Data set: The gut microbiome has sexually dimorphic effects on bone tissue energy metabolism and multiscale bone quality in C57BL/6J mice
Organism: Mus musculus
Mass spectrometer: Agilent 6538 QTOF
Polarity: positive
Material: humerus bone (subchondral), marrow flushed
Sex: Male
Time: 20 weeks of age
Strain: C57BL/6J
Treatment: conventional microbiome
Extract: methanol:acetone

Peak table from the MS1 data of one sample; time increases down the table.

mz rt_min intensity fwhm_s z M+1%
139.100 9.36 2.6e3 26 - -
172.861 9.36 1.5e3 16 - -
133.964 9.36 1.3e3 8 - -
1221.980 9.36 1.1e3 11 - -
102.088 9.38 3.6e3 121 - -
116.970 9.38 1.7e3 30 - -
158.959 9.38 1.2e3 7 - -
616.001 9.42 3.0e3 7 3 83
113.939 9.42 2.4e3 18 - -
110.956 9.42 2.2e3 15 - -
175.915 9.42 1.4e3 23 - -
106.001 9.45 1.5e3 11 - -
124.214 9.45 1.1e3 11 - -
120.903 9.47 1.9e3 26 - -
100.939 9.47 1.7e3 10 - -
120.964 9.49 5.2e3 26 - -
166.133 9.49 3.0e3 16 - -
241.877 9.49 1.9e3 29 - -
139.117 9.49 1.9e3 31 - -
120.907 9.49 1.7e3 11 - -
152.901 9.51 1.7e3 11 - -
140.915 9.54 2.2e3 37 - -
245.095 9.56 1.6e3 35 - -
226.158 9.56 1.6e3 12 - -
132.063 9.56 1.3e3 22 - -
126.097 9.58 1.5e3 16 - -
131.959 9.58 1.2e3 11 - -
160.982 9.65 3.6e3 264 - -
214.136 9.65 2.9e3 172 - -
213.886 9.65 2.4e3 52 - -
220.860 9.65 1.6e3 34 - -
134.891 9.65 1.5e3 10 - -
221.874 9.65 1.2e3 20 - -
147.108 9.67 2.0e3 11 - -
124.163 9.67 1.7e3 23 - -
110.974 9.67 1.5e3 22 - -
200.852 9.70 1.9e3 7 - -
158.959 9.72 1.4e3 14 - -
124.287 9.72 8.7e2 10 - -
108.957 9.74 5.4e3 170 - -
272.873 9.74 1.3e3 20 - -
194.932 9.74 1.2e3 26 - -
102.937 9.76 1.7e3 27 - -
136.069 9.76 1.7e3 18 - -
113.935 9.79 2.8e3 40 - -
139.104 9.81 1.8e3 8 - -
175.118 9.81 1.7e3 27 - -
161.106 9.81 1.3e3 11 - -
126.965 9.83 4.6e3 19 - -
285.276 9.83 1.3e3 10 - -
175.915 9.86 1.7e3 29 - -
134.891 9.86 1.5e3 7 - -
1221.977 9.86 1.1e3 38 - -
120.964 9.88 4.0e3 27 - -
139.100 9.90 2.2e3 5 - -
127.028 9.90 1.8e3 16 - -
131.959 9.90 1.4e3 18 - -
130.155 9.90 1.2e3 10 - -
166.133 9.92 2.0e3 8 - -
161.977 9.92 1.3e3 38 - -
124.214 9.92 9.5e2 16 - -
125.960 9.95 1.7e3 25 - -
217.097 9.97 5.2e3 14 - -
120.968 9.97 4.3e3 12 - -
111.943 9.97 3.4e3 33 - -
124.160 9.97 1.5e3 53 - -
124.249 9.97 1.1e3 10 - -
217.103 9.99 5.2e3 78 - -
245.095 9.99 1.3e3 16 - -
220.932 9.99 1.2e3 30 - -
116.970 10.01 9.6e2 11 - -
152.901 10.04 1.7e3 59 - -
113.939 10.04 1.7e3 10 - -
126.089 10.04 1.3e3 10 - -
122.080 10.04 1.2e3 10 - -
204.884 10.06 2.5e3 20 - -
136.074 10.06 1.7e3 18 - -
200.852 10.06 1.7e3 12 - -
172.861 10.06 1.7e3 12 - -
158.959 10.06 1.4e3 75 - -
158.946 10.06 1.4e3 38 - -
288.918 10.08 1.8e3 176 - -
192.116 10.08 1.5e3 15 - -
104.954 10.10 1.1e3 10 - -
185.095 10.13 1.5e3 14 - -
349.176 10.15 9.2e2 19 - -
139.104 10.17 2.6e3 34 - -
139.117 10.17 1.8e3 45 - -
134.891 10.17 1.6e3 46 - -
161.977 10.20 1.4e3 15 - -
116.102 10.20 1.1e3 7 - -
1259.925 10.20 8.3e2 8 - -
113.935 10.22 2.2e3 18 - -
186.100 10.22 1.7e3 40 - -
116.928 10.22 1.3e3 25 - -
220.860 10.22 1.0e3 10 - -
106.062 10.22 1.0e3 8 - -
128.960 10.24 2.6e3 11 - -
102.937 10.24 1.5e3 8 - -
148.093 10.24 1.4e3 27 - -
